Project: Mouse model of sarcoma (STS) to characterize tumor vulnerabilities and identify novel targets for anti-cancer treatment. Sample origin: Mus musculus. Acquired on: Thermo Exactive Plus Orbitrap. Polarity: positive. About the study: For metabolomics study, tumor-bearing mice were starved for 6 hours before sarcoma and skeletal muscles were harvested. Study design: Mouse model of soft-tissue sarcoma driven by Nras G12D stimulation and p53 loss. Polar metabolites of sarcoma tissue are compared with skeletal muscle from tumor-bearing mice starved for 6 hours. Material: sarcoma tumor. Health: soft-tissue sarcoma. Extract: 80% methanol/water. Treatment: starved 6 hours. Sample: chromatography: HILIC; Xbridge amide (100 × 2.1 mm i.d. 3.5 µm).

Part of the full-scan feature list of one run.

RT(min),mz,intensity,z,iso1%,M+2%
7.88,205.082,3.4e5,-,-,-
7.88,193.155,2.0e5,-,-,-
7.88,136.931,1.2e5,-,-,-
7.88,174.008,1.2e5,-,-,-
7.88,230.079,1.1e5,-,-,-
7.88,468.113,1.0e5,-,-,-
7.88,232.137,1.0e5,-,-,-
7.88,247.094,1.0e5,-,-,-
7.88,211.964,9.8e4,-,-,-
7.88,236.149,8.6e4,-,-,-
7.88,248.088,7.9e4,-,-,-
7.88,227.139,7.8e4,-,-,-
7.88,447.347,6.5e4,-,-,-
7.88,235.170,5.6e4,-,-,-
7.88,70.064,3.3e4,-,-,-
7.90,452.118,2.7e5,-,-,-
7.90,158.030,1.4e5,-,-,-
7.90,84.081,1.2e5,-,-,-
7.90,371.037,1.1e5,-,-,-
7.90,190.144,1.1e5,-,-,-
7.90,187.108,1.0e5,-,-,-
7.90,299.127,7.7e4,-,-,-
7.90,177.958,7.6e4,-,-,-
7.90,170.097,6.7e4,-,-,-
7.90,286.177,6.3e4,-,-,-
7.90,100.112,5.8e4,-,-,-
7.90,271.104,5.4e4,-,-,-
7.92,173.092,2.3e5,-,-,-
7.92,275.025,1.4e5,-,-,-
7.92,231.170,1.2e5,-,-,-
7.92,508.003,1.1e5,-,-,-
7.92,734.569,6.5e4,-,-,-
7.92,144.033,5.9e4,-,-,-
7.93,166.054,2.0e5,-,-,-
7.93,191.103,1.8e5,-,-,-
7.93,177.087,1.3e5,-,-,-
7.93,111.092,1.2e5,-,-,-
7.93,130.065,1.1e5,-,-,-
7.95,131.047,3.2e5,-,-,-
7.95,277.083,3.0e5,-,-,-
